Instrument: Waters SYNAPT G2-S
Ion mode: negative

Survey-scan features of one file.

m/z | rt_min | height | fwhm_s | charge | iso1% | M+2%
245.093 | 3.67 | 9.0e3 | 5 | 1 | 12 | -
216.124 | 3.70 | 6.4e3 | 5 | - | - | -
835.249 | 3.71 | 8.9e4 | 3 | 1 | 40 | 10
537.070 | 3.71 | 2.2e4 | 6 | 1 | 20 | 8
857.231 | 3.71 | 9.2e3 | 4 | - | - | -
175.025 | 3.71 | 8.1e3 | 6 | 1 | 8 | -
417.120 | 3.73 | 5.0e5 | 6 | 1 | 17 | 3
644.177 | 3.75 | 6.3e3 | 3 | 1 | 32 | -
204.067 | 3.78 | 5.4e5 | 4 | 1 | 8 | 1
160.077 | 3.78 | 1.8e5 | 4 | 1 | 8 | -
431.124 | 3.78 | 5.2e4 | 4 | 1 | 19 | 2
130.066 | 3.78 | 1.3e4 | 4 | 1 | 9 | -
103.055 | 3.78 | 1.2e4 | 5 | 1 | 9 | -
324.017 | 3.78 | 1.1e4 | 6 | 1 | 14 | -
132.081 | 3.78 | 1.1e4 | 5 | 1 | 11 | -
289.166 | 3.78 | 9.7e3 | 4 | 1 | 15 | -
652.164 | 3.78 | 8.3e3 | 4 | 1 | 35 | -
355.104 | 3.78 | 8.3e3 | 4 | 1 | 14 | -
117.070 | 3.78 | 6.2e3 | 4 | 1 | 13 | -
447.095 | 3.80 | 2.8e4 | 5 | 1 | 19 | 5
389.219 | 3.80 | 2.2e4 | 4 | 1 | 18 | 4
295.130 | 3.82 | 3.3e4 | 4 | 1 | 14 | -
417.120 | 3.85 | 1.2e6 | 6 | 1 | 18 | 3
835.249 | 3.85 | 2.7e5 | 4 | 1 | 40 | 9
515.089 | 3.85 | 2.2e4 | 6 | 1 | 22 | 7
857.231 | 3.85 | 2.2e4 | 6 | 1 | 44 | 14
380.176 | 3.85 | 6.5e3 | 11 | 1 | 17 | 6
537.070 | 3.88 | 2.1e4 | 7 | 1 | 20 | 8
433.115 | 3.90 | 2.0e4 | 5 | 1 | 20 | 5
321.156 | 3.90 | 7.1e3 | 5 | 1 | 13 | 4
254.140 | 3.93 | 1.7e4 | 5 | 1 | 13 | -
383.172 | 3.93 | 1.3e4 | 4 | 1 | 21 | -
349.003 | 3.96 | 1.3e4 | 23 | 1 | 16 | -
505.101 | 3.98 | 5.6e3 | 5 | 1 | 27 | 6
187.098 | 4.08 | 1.2e5 | 6 | 1 | 8 | 1
153.019 | 4.08 | 2.3e4 | 69 | - | - | -
125.097 | 4.08 | 1.4e4 | 6 | 1 | 7 | -
209.080 | 4.08 | 7.9e3 | 6 | 1 | 11 | -
237.125 | 4.11 | 4.7e4 | 4 | 1 | 10 | 3
341.125 | 4.11 | 1.3e4 | 5 | 1 | 18 | -
195.114 | 4.11 | 9.2e3 | 4 | 1 | 9 | -
203.129 | 4.13 | 7.9e3 | 5 | - | - | -
485.168 | 4.13 | 6.5e3 | 5 | 1 | 22 | -
489.142 | 4.22 | 7.5e3 | 6 | 1 | 24 | 5
387.167 | 4.24 | 8.6e3 | 5 | 1 | 22 | -
361.187 | 4.28 | 7.0e3 | 6 | 1 | 18 | -
269.046 | 4.33 | 3.1e4 | 5 | 1 | 15 | -
615.068 | 4.33 | 5.7e3 | 5 | 1 | 23 | 10
385.187 | 4.35 | 2.9e5 | 4 | 1 | 16 | 2
505.137 | 4.35 | 1.2e4 | 4 | 1 | 20 | 5
771.383 | 4.35 | 1.1e4 | 4 | 1 | 39 | -
189.113 | 4.43 | 1.2e4 | 5 | 1 | 9 | -
335.023 | 4.48 | 1.1e4 | 24 | 1 | 16 | 6
333.008 | 4.51 | 3.2e5 | 25 | 1 | 12 | -
253.051 | 4.55 | 1.5e5 | 25 | 1 | 12 | 1
279.135 | 4.55 | 1.9e4 | 5 | 1 | 14 | 3
269.140 | 4.55 | 5.7e3 | 4 | - | - | -
268.156 | 4.56 | 3.5e5 | 5 | 1 | 11 | 1
537.319 | 4.56 | 1.9e4 | 5 | - | - | -
388.106 | 4.56 | 1.6e4 | 6 | 1 | 15 | 4
559.302 | 4.56 | 1.0e4 | 5 | 1 | 30 | -
447.131 | 4.56 | 6.6e3 | 6 | - | - | -
335.006 | 4.58 | 1.2e4 | 20 | - | - | -
186.114 | 4.63 | 4.7e4 | 5 | 1 | 9 | -
263.129 | 4.73 | 6.4e3 | 5 | 1 | 15 | -
261.114 | 4.75 | 1.2e4 | 5 | 1 | 18 | 2
225.077 | 4.75 | 6.9e3 | 5 | - | - | -
283.061 | 4.86 | 6.0e3 | 27 | - | - | -
363.019 | 4.90 | 1.9e4 | 29 | 1 | 16 | 8
291.001 | 4.91 | 9.2e3 | 23 | 1 | 12 | 11
264.074 | 4.91 | 7.4e3 | 5 | 1 | 14 | 10
373.188 | 4.93 | 1.8e5 | 6 | 1 | 14 | 2
747.384 | 4.93 | 1.2e4 | 5 | 1 | 35 | -
493.138 | 4.93 | 9.0e3 | 6 | 1 | 20 | 10
441.175 | 4.93 | 6.9e3 | 6 | 1 | 17 | -
263.129 | 4.98 | 8.0e3 | 6 | 1 | 17 | -
323.117 | 5.03 | 2.7e4 | 6 | 1 | 14 | 5
155.107 | 5.03 | 8.2e3 | 5 | 1 | 14 | -
387.203 | 5.03 | 8.1e3 | 5 | 1 | 22 | 4
259.098 | 5.06 | 1.5e4 | 5 | 1 | 17 | -
387.167 | 5.10 | 1.0e4 | 5 | 1 | 17 | 4
266.140 | 5.18 | 6.9e3 | 5 | 1 | 15 | -
203.129 | 5.23 | 6.3e3 | 5 | 1 | 10 | -
383.171 | 5.24 | 3.5e4 | 7 | 1 | 20 | 5
473.146 | 5.36 | 5.6e3 | 6 | 1 | 24 | 5
473.074 | 5.39 | 6.2e3 | 6 | 1 | 24 | 12
449.110 | 5.41 | 2.9e4 | 6 | 1 | 20 | 3
273.077 | 5.41 | 6.3e3 | 6 | 1 | 21 | -
203.129 | 5.43 | 1.2e4 | 5 | 1 | 11 | -
253.051 | 5.48 | 7.3e4 | 5 | 1 | 12 | -
155.107 | 5.50 | 9.4e3 | 5 | 1 | 9 | -
371.081 | 5.52 | 8.8e3 | 5 | 1 | 16 | -
255.066 | 5.54 | 1.6e4 | 6 | 1 | 15 | -
349.003 | 5.58 | 1.1e4 | 20 | 1 | 18 | 6
301.130 | 5.61 | 9.9e3 | 4 | 1 | 21 | -
385.188 | 5.63 | 1.5e4 | 4 | 1 | 20 | -
375.167 | 5.63 | 1.4e4 | 4 | 1 | 20 | -
443.100 | 5.64 | 2.0e4 | 4 | 1 | 21 | 4
449.110 | 5.68 | 9.2e3 | 5 | 1 | 25 | -
155.108 | 5.71 | 1.6e4 | 4 | 1 | 10 | -
221.080 | 5.71 | 6.5e3 | 4 | - | - | -
199.098 | 5.72 | 9.5e3 | 5 | 1 | 9 | -
337.040 | 5.74 | 1.4e5 | 15 | 1 | 13 | 5
285.135 | 5.74 | 5.8e3 | 4 | - | - | -
387.167 | 5.76 | 1.7e4 | 4 | 1 | 18 | -
198.114 | 5.76 | 7.6e3 | 8 | 1 | 12 | -
467.215 | 5.78 | 6.1e3 | 4 | - | - | -
391.199 | 5.83 | 1.0e4 | 4 | 1 | 19 | -
198.113 | 5.86 | 7.2e3 | 5 | - | - | -
269.177 | 5.86 | 6.2e3 | 5 | - | - | -
676.340 | 5.86 | 5.9e3 | 6 | - | - | -
201.113 | 5.89 | 2.0e5 | 5 | 1 | 8 | -
387.203 | 5.89 | 1.3e4 | 4 | 1 | 21 | -
223.096 | 5.89 | 1.3e4 | 5 | - | - | -
139.113 | 5.89 | 1.3e4 | 5 | - | - | -
256.156 | 5.89 | 9.8e3 | 5 | - | - | -
703.370 | 5.91 | 2.4e4 | 6 | 1 | 34 | 8
351.019 | 5.94 | 9.1e3 | 9 | 1 | 21 | 9
433.115 | 5.96 | 2.3e5 | 4 | 1 | 17 | -
487.090 | 5.96 | 4.0e4 | 4 | 1 | 22 | -
257.082 | 5.96 | 1.8e4 | 4 | 1 | 13 | -
201.113 | 5.98 | 3.2e5 | 4 | 1 | 7 | 1
139.113 | 5.98 | 1.5e4 | 4 | 1 | 11 | -
223.095 | 5.98 | 1.3e4 | 4 | - | - | -
431.193 | 5.99 | 9.6e3 | 3 | 1 | 22 | -
199.134 | 5.99 | 8.3e3 | 6 | 1 | 11 | -
360.149 | 6.01 | 1.7e4 | 6 | 1 | 21 | 7
413.219 | 6.03 | 8.5e3 | 3 | - | - | -
321.045 | 6.04 | 1.0e6 | 7 | 1 | 12 | 4
402.171 | 6.04 | 1.1e4 | 5 | - | - | -
511.174 | 6.04 | 7.4e3 | 4 | - | - | -
241.087 | 6.04 | 6.6e3 | 7 | 1 | 17 | -
351.055 | 6.04 | 6.5e3 | 8 | 1 | 22 | -
665.079 | 6.04 | 6.0e3 | 6 | 1 | 42 | -
389.219 | 6.07 | 8.6e4 | 4 | 1 | 15 | 2
387.203 | 6.07 | 3.2e4 | 5 | 1 | 19 | -
475.126 | 6.11 | 6.7e3 | 4 | - | - | -
387.203 | 6.18 | 6.1e3 | 4 | - | - | -
459.094 | 6.19 | 1.2e4 | 4 | 1 | 22 | -
360.149 | 6.19 | 1.2e4 | 6 | 1 | 14 | 5
401.219 | 6.23 | 1.5e4 | 4 | - | - | -
242.140 | 6.23 | 1.2e4 | 5 | - | - | -
351.055 | 6.26 | 7.7e3 | 8 | 1 | 22 | 5
401.182 | 6.26 | 7.1e3 | 4 | - | - | -
408.167 | 6.27 | 5.5e4 | 5 | - | - | -
286.166 | 6.27 | 3.8e4 | 5 | - | - | -
415.198 | 6.27 | 1.3e4 | 5 | 1 | 24 | -
271.061 | 6.29 | 1.1e4 | 3 | 1 | 19 | -
377.070 | 6.29 | 6.3e3 | 7 | 1 | 25 | -
303.145 | 6.31 | 4.1e5 | 4 | - | - | -
355.140 | 6.31 | 1.9e5 | 3 | 1 | 16 | -
349.003 | 6.31 | 8.2e4 | 14 | 1 | 13 | 5
305.150 | 6.31 | 6.3e3 | 4 | - | - | -
473.074 | 6.32 | 8.4e3 | 3 | - | - | -
203.129 | 6.32 | 6.2e3 | 3 | - | - | -
302.107 | 6.34 | 2.8e4 | 4 | 1 | 15 | 4
461.110 | 6.34 | 9.2e3 | 6 | 1 | 24 | -
198.113 | 6.34 | 6.1e3 | 4 | - | - | -
445.115 | 6.36 | 5.0e4 | 3 | - | - | -
373.151 | 6.38 | 1.0e5 | 3 | - | - | -
331.140 | 6.38 | 7.8e3 | 4 | 1 | 18 | -
415.198 | 6.41 | 6.1e5 | 5 | 1 | 17 | 2
387.167 | 6.41 | 1.2e4 | 4 | - | - | -
483.186 | 6.41 | 6.9e3 | 6 | 1 | 23 | -
269.046 | 6.44 | 6.9e4 | 5 | 1 | 11 | -
290.143 | 6.44 | 2.4e4 | 4 | - | - | -
491.157 | 6.44 | 6.6e3 | 6 | - | - | -
459.094 | 6.46 | 1.4e4 | 7 | 1 | 24 | -
401.219 | 6.46 | 8.7e3 | 5 | 1 | 19 | -
329.161 | 6.46 | 5.5e3 | 5 | - | - | -
413.219 | 6.49 | 6.9e3 | 4 | 1 | 22 | -
361.202 | 6.51 | 2.5e4 | 3 | - | - | -
487.089 | 6.51 | 1.6e4 | 3 | 1 | 24 | -
415.234 | 6.51 | 9.3e3 | 5 | - | - | -
376.144 | 6.51 | 6.8e3 | 5 | 1 | 23 | -
253.144 | 6.52 | 6.8e3 | 3 | - | - | -
329.161 | 6.54 | 7.2e4 | 4 | 1 | 14 | -
569.335 | 6.54 | 2.6e4 | 3 | - | - | -
353.034 | 6.56 | 4.5e4 | 8 | 1 | 14 | 6
273.077 | 6.56 | 1.1e4 | 8 | 1 | 14 | 2
401.182 | 6.56 | 8.7e3 | 4 | - | - | -
305.161 | 6.58 | 1.7e4 | 3 | 1 | 14 | 3
383.172 | 6.59 | 4.8e4 | 4 | 1 | 18 | -
371.135 | 6.59 | 3.3e4 | 4 | - | - | -
387.203 | 6.59 | 1.5e4 | 4 | 1 | 17 | -
355.140 | 6.59 | 9.2e3 | 5 | - | - | -
317.161 | 6.59 | 8.8e3 | 4 | - | - | -
212.129 | 6.59 | 5.5e3 | 4 | - | - | -
227.129 | 6.62 | 6.0e3 | 5 | 1 | 12 | -
183.103 | 6.66 | 1.7e4 | 3 | - | - | -
360.149 | 6.66 | 8.1e3 | 10 | - | - | -
201.113 | 6.66 | 7.6e3 | 4 | - | - | -
401.219 | 6.66 | 7.1e3 | 6 | 1 | 27 | -
415.234 | 6.67 | 1.1e4 | 3 | 1 | 23 | -
431.136 | 6.67 | 9.5e3 | 3 | - | - | -
481.209 | 6.69 | 2.2e4 | 3 | 1 | 25 | -
244.156 | 6.69 | 1.4e4 | 3 | 1 | 15 | -
316.123 | 6.71 | 5.3e4 | 6 | 1 | 14 | 5
385.188 | 6.71 | 7.8e3 | 3 | - | - | -
222.114 | 6.71 | 6.0e3 | 4 | - | - | -
